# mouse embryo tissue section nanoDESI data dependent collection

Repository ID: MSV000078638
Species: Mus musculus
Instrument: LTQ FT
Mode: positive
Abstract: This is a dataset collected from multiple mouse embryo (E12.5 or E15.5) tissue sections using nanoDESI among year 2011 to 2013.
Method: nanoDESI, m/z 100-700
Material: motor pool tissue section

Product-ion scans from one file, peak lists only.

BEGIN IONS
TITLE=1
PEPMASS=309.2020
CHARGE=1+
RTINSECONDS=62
111.0265 24
162.0977 7
221.1144 100
251.0712 10
276.1524 15
277.2199 63
278.2662 8
290.1628 8
291.1482 26
292.1930 6
END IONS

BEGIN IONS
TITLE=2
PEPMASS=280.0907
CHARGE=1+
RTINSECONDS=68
104.1266 78
149.0460 4
167.0897 21
201.0451 5
204.9443 100
221.0583 84
249.1362 5
261.2266 10
265.0534 19
END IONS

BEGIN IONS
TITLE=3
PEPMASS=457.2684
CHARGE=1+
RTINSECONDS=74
315.1937 31
381.1455 54
397.3698 30
399.0506 66
412.3761 26
413.3628 19
424.3401 56
425.1976 100
438.2914 29
439.3221 65
END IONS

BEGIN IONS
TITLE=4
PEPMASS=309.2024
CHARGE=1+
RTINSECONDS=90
111.0485 20
162.1133 8
221.0884 92
235.1758 6
250.9393 11
276.1735 9
277.1275 100
278.1969 8
290.1341 5
291.1878 24
END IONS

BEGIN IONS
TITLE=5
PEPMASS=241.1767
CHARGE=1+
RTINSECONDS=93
172.9265 7
177.0956 4
180.0907 18
181.0855 25
208.0861 25
209.0138 100
210.1967 7
222.1015 4
223.1419 19
224.1291 6
END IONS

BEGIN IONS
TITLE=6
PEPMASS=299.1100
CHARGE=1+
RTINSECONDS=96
186.1625 18
211.0134 76
225.0449 25
227.0727 6
239.1416 18
240.1578 5
266.1813 9
267.1031 8
271.0302 100
272.0374 9
END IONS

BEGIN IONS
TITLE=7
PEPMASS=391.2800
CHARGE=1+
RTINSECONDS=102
148.9391 100
167.0158 21
278.9242 38
332.0543 4
333.1463 3
359.2353 7
360.3477 7
373.2669 6
374.1598 11
END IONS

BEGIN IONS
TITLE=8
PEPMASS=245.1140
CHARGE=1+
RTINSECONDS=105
167.1121 34
176.0038 36
185.0023 68
185.9648 51
186.9860 20
212.1237 20
213.1221 59
215.0561 48
226.1219 76
227.0725 100
END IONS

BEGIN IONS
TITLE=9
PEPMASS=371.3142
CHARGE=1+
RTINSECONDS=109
129.0221 28
147.0083 28
227.0904 19
259.0324 97
281.2908 22
283.3215 16
311.1320 26
312.0826 18
339.2896 100
353.1438 17
END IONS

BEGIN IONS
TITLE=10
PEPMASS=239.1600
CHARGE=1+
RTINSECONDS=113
101.0521 21
111.1009 17
170.0233 36
177.0213 100
195.0932 27
207.1178 73
208.1251 24
220.1080 22
221.1360 43
222.1249 21
END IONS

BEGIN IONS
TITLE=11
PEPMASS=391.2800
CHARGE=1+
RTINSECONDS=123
149.0732 100
167.0305 12
279.0641 31
359.2346 7
360.2635 5
373.4111 4
374.0983 17
END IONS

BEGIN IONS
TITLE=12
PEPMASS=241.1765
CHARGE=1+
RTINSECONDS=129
173.0081 6
179.9956 17
181.0940 30
183.0067 5
194.0973 4
205.1248 4
208.0752 24
209.0425 100
210.1185 4
223.1559 15
END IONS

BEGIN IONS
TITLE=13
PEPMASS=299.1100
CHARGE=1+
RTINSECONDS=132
158.1994 10
186.1143 15
211.0297 76
225.0932 26
239.0101 18
266.1974 11
267.1625 8
268.1605 8
271.0502 100
272.0137 12
END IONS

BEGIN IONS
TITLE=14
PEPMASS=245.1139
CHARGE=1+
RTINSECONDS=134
167.1100 41
176.0586 23
184.0872 19
184.9350 53
185.9074 32
212.1618 35
213.1814 53
215.0712 34
226.1089 98
227.0968 100
END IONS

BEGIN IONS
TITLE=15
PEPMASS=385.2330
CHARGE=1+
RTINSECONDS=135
272.1041 17
272.9826 100
274.0215 6
283.1469 8
287.1569 85
324.3050 60
326.0147 8
327.0476 21
353.2216 15
367.1680 21
END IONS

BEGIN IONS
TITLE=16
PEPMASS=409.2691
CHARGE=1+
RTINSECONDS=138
227.0997 16
267.0418 33
349.3418 19
351.2318 34
365.2655 16
377.2794 100
378.2404 42
391.2190 27
392.2610 23
393.2246 23
END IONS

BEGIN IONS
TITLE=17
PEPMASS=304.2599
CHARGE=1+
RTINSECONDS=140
191.1264 28
213.2680 10
213.9981 18
215.1458 31
245.9390 10
271.1347 100
272.2150 17
273.1679 42
286.1460 15
287.0444 23
END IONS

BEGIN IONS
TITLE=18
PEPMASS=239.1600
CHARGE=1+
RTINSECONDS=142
111.0269 22
151.1616 19
161.0852 17
169.9814 46
176.9556 93
180.9805 21
207.1042 100
208.1493 19
220.1340 26
221.1502 58
END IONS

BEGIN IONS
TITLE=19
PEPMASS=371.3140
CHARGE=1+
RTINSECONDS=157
129.0535 29
147.0871 26
227.0816 23
239.1077 20
259.0553 91
281.2946 33
311.2272 33
338.2814 21
339.3117 100
353.2415 36
END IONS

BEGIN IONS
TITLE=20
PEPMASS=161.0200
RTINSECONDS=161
59.9988 25
83.0446 9
100.9524 100
116.0045 14
129.9581 11
142.9866 10
END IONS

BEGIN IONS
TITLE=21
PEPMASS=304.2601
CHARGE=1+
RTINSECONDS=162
191.0840 22
212.1857 92
213.2579 13
214.0694 13
215.1575 26
244.9939 13
271.2426 100
272.1949 14
273.1367 41
287.0829 19
END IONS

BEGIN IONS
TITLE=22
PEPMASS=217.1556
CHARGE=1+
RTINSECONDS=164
80.9610 18
96.0676 48
97.0488 26
135.0509 95
139.0804 38
157.0769 14
185.1545 43
198.1423 23
199.1012 100
200.0625 28
END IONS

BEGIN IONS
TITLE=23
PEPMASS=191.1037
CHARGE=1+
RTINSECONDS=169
62.9877 3
101.0676 4
172.9799 79
173.9824 100
175.0285 17
END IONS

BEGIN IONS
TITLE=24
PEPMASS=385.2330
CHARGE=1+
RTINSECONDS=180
272.0798 10
272.9958 100
283.2304 11
287.0960 87
288.2072 8
324.3130 78
326.9353 10
352.2530 9
353.2825 23
367.1823 15
END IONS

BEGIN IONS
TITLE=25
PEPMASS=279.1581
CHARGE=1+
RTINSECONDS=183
104.1035 50
135.0780 17
167.1122 63
204.9954 96
221.0219 100
246.1366 32
247.1945 33
250.0066 28
260.0848 25
261.1718 51
END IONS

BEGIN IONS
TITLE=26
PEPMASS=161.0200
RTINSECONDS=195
60.0150 22
82.9814 8
100.9417 100
103.0170 4
116.0215 9
130.1209 8
143.1008 11
END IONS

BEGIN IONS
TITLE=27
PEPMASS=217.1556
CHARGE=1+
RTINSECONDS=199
96.0387 45
97.0685 39
135.0893 64
139.0729 47
181.1334 17
185.0791 42
186.1199 24
198.2014 38
199.0320 100
200.1978 24
END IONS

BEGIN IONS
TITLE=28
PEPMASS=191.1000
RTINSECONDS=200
63.0529 3
119.0440 4
131.0541 3
160.9919 3
172.9774 72
173.9845 100
175.0314 18
END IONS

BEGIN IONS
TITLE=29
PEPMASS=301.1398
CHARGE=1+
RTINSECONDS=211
171.0548 10
240.1399 100
241.2209 21
242.8582 50
245.1200 84
246.1104 8
255.1723 14
269.1396 37
271.1604 23
284.2940 17
END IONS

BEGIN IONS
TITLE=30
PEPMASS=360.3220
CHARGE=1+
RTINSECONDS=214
185.1476 21
214.0584 55
257.0531 35
268.2516 77
299.1669 21
327.1276 68
328.1732 28
329.0376 100
341.2211 23
343.2158 40
END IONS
